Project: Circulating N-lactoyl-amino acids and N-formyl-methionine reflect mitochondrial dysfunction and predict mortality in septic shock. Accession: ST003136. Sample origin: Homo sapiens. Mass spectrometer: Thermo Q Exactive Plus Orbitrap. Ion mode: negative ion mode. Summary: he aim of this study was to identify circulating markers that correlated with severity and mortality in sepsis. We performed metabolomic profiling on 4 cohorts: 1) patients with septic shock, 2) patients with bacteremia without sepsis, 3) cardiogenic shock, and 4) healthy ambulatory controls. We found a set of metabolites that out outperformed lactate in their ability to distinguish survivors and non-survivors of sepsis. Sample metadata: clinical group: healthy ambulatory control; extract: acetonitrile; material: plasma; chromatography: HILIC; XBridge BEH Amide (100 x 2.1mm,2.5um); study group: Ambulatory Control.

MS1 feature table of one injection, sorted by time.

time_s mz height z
115 367.038 7.8e4 -
115 122.025 6.5e4 -
115 213.018 5.6e4 -
115 115.046 5.1e4 -
115 369.034 4.1e4 -
115 94.995 3.9e4 -
115 439.374 3.5e4 -
115 197.119 3.1e4 -
115 166.984 3.0e4 -
115 215.015 2.9e4 -
115 139.077 2.9e4 -
115 100.986 2.8e4 -
115 95.981 2.6e4 -
115 131.995 2.5e4 -
115 168.030 2.4e4 -
116 188.072 5.0e5 1
116 156.991 2.8e5 -
116 171.057 6.6e4 -
116 538.353 5.4e4 -
116 83.037 3.7e4 -
116 139.015 3.2e4 -
116 116.973 2.6e4 -
116 88.049 2.5e4 -
116 253.135 2.5e4 -
116 191.072 2.5e4 -
116 166.015 2.5e4 -
116 175.098 2.4e4 -
117 116.929 1.6e5 -
117 160.041 7.2e4 -
117 140.036 4.3e4 -
117 253.070 4.0e4 -
117 222.023 2.6e4 -
117 397.224 2.4e4 -
117 581.241 2.4e4 -
117 117.929 2.3e4 -
118 159.103 5.8e5 1
118 391.286 1.7e5 1
118 145.087 1.2e5 -
118 183.066 1.2e5 -
118 179.035 1.2e5 -
118 610.374 7.8e4 1
118 186.077 7.8e4 -
118 126.020 6.1e4 -
118 142.087 4.3e4 -
118 634.373 3.5e4 -
118 638.405 3.5e4 -
118 196.995 3.1e4 -
118 120.057 2.4e4 -
120 242.177 4.5e5 1
120 197.043 1.6e5 -
120 451.307 1.5e5 1
120 172.958 1.2e5 -
120 584.358 9.7e4 -
120 227.129 8.1e4 -
120 167.071 6.2e4 -
120 200.129 6.1e4 -
120 96.970 4.5e4 -
120 171.066 3.7e4 -
120 158.082 3.5e4 -
120 604.326 3.4e4 -
120 345.156 3.3e4 -
120 197.093 3.0e4 -
120 182.032 2.9e4 -
120 122.976 2.4e4 -
120 433.236 2.4e4 -
120 144.067 2.4e4 -
120 197.022 2.3e4 -
121 115.081 9.3e4 -
121 127.077 7.0e4 -
121 195.066 3.2e4 -
121 141.056 3.1e4 -
121 187.061 2.8e4 -
122 173.046 1.3e5 -
122 93.035 4.0e4 -
122 147.045 3.9e4 -
122 132.997 3.8e4 -
123 410.987 4.4e4 -
124 137.036 7.1e4 -
124 331.131 5.5e4 -
126 71.014 1.4e5 -
126 233.067 8.7e4 -
126 176.850 7.3e4 -
126 207.067 6.3e4 -
126 161.009 5.9e4 -
126 268.931 5.2e4 -
126 270.929 5.1e4 -
126 415.055 4.8e4 -
126 303.682 3.8e4 -
126 120.909 3.6e4 -
126 224.763 3.6e4 -
126 254.970 3.5e4 -
126 477.150 3.1e4 -
126 252.972 3.1e4 -
126 139.004 3.0e4 -
126 444.053 2.8e4 -
126 266.919 2.7e4 -
126 887.561 2.5e4 -
127 115.004 4.2e5 1
127 160.843 2.5e5 -
127 189.004 2.2e5 -
127 218.896 1.6e5 -
127 158.845 1.3e5 -
127 162.841 1.3e5 -
127 601.251 5.8e4 -
127 178.848 5.7e4 -
127 222.765 5.4e4 -
127 200.797 4.5e4 -
127 253.967 4.3e4 -
127 506.325 4.1e4 -
127 243.766 4.1e4 -
127 624.248 3.2e4 -
127 862.554 2.9e4 -
127 603.268 2.6e4 -
127 451.080 2.4e4 -
128 180.827 4.6e5 -
128 184.823 4.5e5 -
128 604.282 1.2e5 1
128 177.870 9.5e4 -
128 220.894 9.3e4 -
128 216.898 8.4e4 -
128 198.799 7.7e4 -
128 150.023 7.3e4 -
128 224.963 4.9e4 -
128 181.928 4.7e4 -
128 179.930 4.4e4 -
128 226.961 4.2e4 -
128 179.868 4.2e4 -
128 189.982 4.1e4 -
128 228.954 3.8e4 -
128 425.082 3.6e4 -
128 177.034 3.5e4 -
128 427.080 3.4e4 -
128 301.684 3.1e4 -
128 207.051 2.8e4 -
128 194.013 2.7e4 -
128 606.372 2.4e4 -
128 349.049 2.3e4 -
128 344.017 2.3e4 -
129 337.005 1.7e5 1
129 179.845 1.5e5 -
129 181.842 1.3e5 -
129 531.179 5.9e4 -
129 175.872 4.5e4 -
129 226.956 4.3e4 -
129 196.801 4.2e4 -
129 833.519 4.0e4 1
129 190.946 3.8e4 -
129 255.965 3.8e4 -
129 160.922 3.6e4 -
129 479.148 3.4e4 -
129 162.920 3.2e4 -
129 572.237 2.6e4 -
131 574.252 5.8e5 1
131 565.363 2.4e5 -
131 598.252 2.2e5 1
131 563.348 2.0e5 -
131 602.284 1.0e5 1
131 602.264 9.0e4 -
131 600.269 8.5e4 -
131 564.331 5.9e4 -
131 567.255 5.6e4 -
131 411.057 5.5e4 -
131 413.054 5.4e4 -
131 569.252 4.3e4 -
131 628.363 4.1e4 -
131 622.253 4.0e4 -
131 417.053 3.9e4 -
131 678.158 3.8e4 -
131 461.114 3.0e4 -
131 375.605 2.9e4 -
131 626.266 2.7e4 -
131 601.335 2.5e4 -
131 264.921 2.5e4 -
131 627.351 2.4e4 -
131 528.310 2.4e4 -
132 100.004 6.3e5 -
132 255.125 1.5e5 -
132 232.976 1.2e5 -
132 80.915 1.1e5 -
132 151.040 7.9e4 -
132 557.355 6.4e4 -
132 529.181 5.9e4 -
132 350.151 3.3e4 -
132 167.852 3.2e4 -
132 442.054 2.9e4 -
132 286.740 2.8e4 -
132 577.335 2.6e4 -
132 209.082 2.5e4 -
132 176.905 2.5e4 -
132 347.051 2.4e4 -
133 230.978 1.2e5 -
133 169.850 4.2e4 -
133 199.134 3.8e4 -
133 118.911 3.5e4 -
134 211.073 4.3e5 -
134 423.140 6.4e4 -
134 425.137 6.1e4 -
134 192.944 3.5e4 -
134 80.942 3.4e4 -
134 197.057 3.1e4 -
